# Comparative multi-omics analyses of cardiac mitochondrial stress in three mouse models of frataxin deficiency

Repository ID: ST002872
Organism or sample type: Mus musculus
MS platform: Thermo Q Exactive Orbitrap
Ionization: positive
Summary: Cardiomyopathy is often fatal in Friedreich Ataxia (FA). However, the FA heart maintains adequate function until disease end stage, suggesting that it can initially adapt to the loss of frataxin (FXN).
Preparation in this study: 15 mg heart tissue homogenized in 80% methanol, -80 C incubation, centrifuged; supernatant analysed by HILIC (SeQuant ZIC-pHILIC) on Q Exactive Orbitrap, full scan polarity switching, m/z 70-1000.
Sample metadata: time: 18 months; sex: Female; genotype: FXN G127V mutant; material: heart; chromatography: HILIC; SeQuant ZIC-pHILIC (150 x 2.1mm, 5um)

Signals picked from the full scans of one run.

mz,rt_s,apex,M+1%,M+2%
272.055,456,6.6e4,-,-
416.213,456,3.7e4,-,-
427.020,456,3.7e4,-,-
223.129,456,3.6e4,-,-
325.056,456,3.5e4,-,-
250.054,457,2.9e5,14,-
351.034,457,1.1e5,-,-
455.069,457,8.3e4,-,-
335.056,457,7.7e4,-,-
471.047,457,6.6e4,-,-
284.029,457,5.3e4,-,-
275.160,457,5.2e4,-,-
245.161,457,5.2e4,-,-
411.042,457,4.8e4,-,-
294.155,457,4.5e4,-,-
224.021,457,4.3e4,-,-
345.017,457,3.6e4,-,-
118.123,458,1.5e5,-,-
326.040,458,1.0e5,-,-
97.076,458,7.8e4,-,-
123.040,458,4.4e4,-,-
130.123,458,4.1e4,-,-
269.005,458,3.5e4,-,-
148.061,458,3.4e4,-,-
269.030,458,3.3e4,-,-
294.080,460,2.0e5,18,-
389.043,460,1.4e5,-,-
386.043,460,1.2e5,-,-
160.037,460,9.8e4,-,-
130.061,460,9.0e4,-,-
225.004,460,6.5e4,-,-
263.044,460,4.2e4,-,-
243.065,460,3.5e4,-,-
311.061,460,3.5e4,-,-
164.107,461,5.1e4,-,-
140.082,461,4.8e4,-,-
102.034,461,4.7e4,-,-
190.045,461,4.4e4,-,-
114.062,461,3.4e4,-,-
196.004,461,3.3e4,-,-
196.108,462,2.6e5,-,-
162.112,462,2.5e5,-,-
123.092,462,8.9e4,-,-
192.102,462,7.3e4,-,-
174.076,462,4.1e4,-,-
164.993,462,4.1e4,-,-
249.055,462,4.0e4,-,-
228.072,463,3.2e5,13,15
310.057,463,3.0e5,-,-
272.098,463,1.4e5,-,-
370.066,463,1.2e5,25,-
150.055,463,1.2e5,-,-
151.087,463,9.0e4,-,-
383.087,463,7.2e4,-,-
127.050,463,6.7e4,-,-
203.023,463,5.9e4,-,-
138.061,463,4.0e4,-,-
296.077,463,4.0e4,-,-
187.045,463,3.9e4,-,-
180.079,463,3.6e4,-,-
292.175,464,4.4e5,15,-
225.055,464,2.4e5,-,-
303.065,464,1.2e5,-,-
158.081,464,1.1e5,-,-
304.070,464,8.4e4,-,-
249.061,464,6.8e4,-,-
347.091,464,5.8e4,-,-
250.104,464,5.7e4,-,-
252.051,464,4.8e4,-,-
288.093,464,4.7e4,-,-
132.081,464,3.7e4,-,-
328.055,464,3.3e4,-,-
302.146,466,4.0e5,12,-
82.053,466,3.3e5,-,-
176.092,466,2.6e5,-,-
146.060,466,1.9e5,-,-
342.061,466,1.3e5,-,-
289.053,466,1.1e5,-,-
270.058,466,1.1e5,-,-
209.077,466,1.0e5,-,-
288.076,466,8.9e4,-,-
326.083,466,8.4e4,-,-
159.092,466,8.1e4,-,-
291.092,466,6.9e4,-,-
247.067,466,6.2e4,-,-
150.052,466,5.9e4,-,-
151.058,466,5.8e4,-,-
287.087,466,5.7e4,-,-
365.128,466,4.8e4,-,-
392.094,466,4.2e4,-,-
170.060,466,4.0e4,-,-
222.044,466,3.3e4,-,-
367.144,467,3.5e5,-,-
104.053,467,2.1e5,-,-
232.049,467,1.6e5,-,-
282.049,467,1.3e5,-,-
144.081,467,1.0e5,-,-
509.161,467,9.0e4,-,-
248.027,467,7.0e4,-,-
333.079,467,6.4e4,-,-
